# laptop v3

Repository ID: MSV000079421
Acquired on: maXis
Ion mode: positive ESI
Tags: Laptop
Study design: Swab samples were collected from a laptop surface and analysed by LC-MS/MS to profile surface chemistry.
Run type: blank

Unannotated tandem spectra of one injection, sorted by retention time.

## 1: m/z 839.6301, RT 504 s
[226.9532,19]
[261.1539,10]
[281.1870,11]
[329.1786,12]
[329.2208,14]
[347.2189,11]
[393.2939,100]
[394.2965,29]
[469.3237,42]
[470.3389,32]
[501.3703,13]
[703.5364,12]
[836.5800,12]
[837.5714,11]

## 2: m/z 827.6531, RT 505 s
[120.9651,29]
[213.0431,19]
[233.0893,35]
[243.9639,18]
[345.2164,31]
[393.2980,100]
[394.2964,20]
[395.3015,20]
[457.3444,44]
[458.3467,52]
[515.3786,21]
[551.8067,22]
[569.3442,21]
[825.5872,22]

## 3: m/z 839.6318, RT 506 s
[226.9476,6]
[329.1715,6]
[345.2099,7]
[393.2967,100]
[394.2993,24]
[469.3269,56]
[470.3377,11]
[485.2899,7]
[487.3055,6]
[513.3447,5]
[585.3466,7]
[587.3422,9]
[837.5851,9]
[837.6122,6]

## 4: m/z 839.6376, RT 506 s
[158.9577,8]
[226.9566,7]
[393.2956,100]
[394.3013,15]
[395.3033,6]
[469.3261,42]
[470.3308,13]
[471.3418,7]
[573.3871,5]
[585.3268,6]
[587.3538,5]
[587.3892,5]
[686.5179,5]
[837.5769,11]

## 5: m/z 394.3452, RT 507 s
[134.0998,25]
[135.1002,18]
[181.0938,13]
[241.2072,14]
[281.1746,35]
[281.2242,13]
[282.1743,17]
[309.1028,16]
[322.2561,25]
[337.1732,14]
[353.1048,12]
[376.2265,13]
[392.2925,14]
[394.3445,100]

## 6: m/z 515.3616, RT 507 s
[112.9344,15]
[163.1441,13]
[175.9477,14]
[198.1201,13]
[198.2236,14]
[200.1178,13]
[233.1104,19]
[276.1255,19]
[363.2198,13]
[429.2655,15]
[485.3086,19]
[500.3282,28]
[513.4159,36]
[515.3641,100]

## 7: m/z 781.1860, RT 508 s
[109.0841,9]
[208.0660,8]
[337.1163,17]
[413.2632,12]
[470.3309,10]
[501.2679,13]
[761.1882,8]
[777.5483,13]
[777.6056,11]
[778.5386,10]
[778.5955,14]
[779.5112,12]
[779.5714,10]
[781.1903,100]

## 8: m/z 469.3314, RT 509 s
[148.0754,6]
[158.0947,5]
[206.9780,5]
[214.1188,5]
[214.2672,5]
[226.9469,5]
[329.1721,18]
[386.0334,5]
[405.7827,5]
[466.5401,8]
[467.0993,32]
[467.1836,6]
[467.3763,16]
[469.3310,100]

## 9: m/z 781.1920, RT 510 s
[129.9898,17]
[236.9836,11]
[337.1038,37]
[345.2009,10]
[372.1929,9]
[394.3160,15]
[469.3271,12]
[501.2815,16]
[752.4646,9]
[777.5609,30]
[778.5401,15]
[778.5757,21]
[779.5673,14]
[781.1901,100]

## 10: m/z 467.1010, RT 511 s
[130.0043,10]
[170.0732,5]
[177.0330,5]
[217.9854,5]
[242.2856,5]
[259.0217,6]
[282.2682,6]
[299.2017,5]
[329.1726,12]
[330.1747,9]
[338.2722,6]
[464.3089,10]
[465.3070,10]
[467.0991,100]

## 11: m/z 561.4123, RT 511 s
[109.1002,9]
[125.1310,10]
[171.0704,9]
[280.2207,9]
[305.1798,20]
[423.3502,9]
[455.2483,12]
[501.3976,11]
[526.8240,9]
[558.4520,10]
[559.3866,10]
[559.4289,16]
[559.5369,11]
[561.4078,100]

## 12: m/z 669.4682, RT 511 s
[283.2615,6]
[311.2873,5]
[312.2950,5]
[387.2255,6]
[393.2916,12]
[394.3001,5]
[401.2227,5]
[415.3142,7]
[469.3261,6]
[515.3675,5]
[666.4638,8]
[667.4071,5]
[667.4727,7]
[669.4645,100]
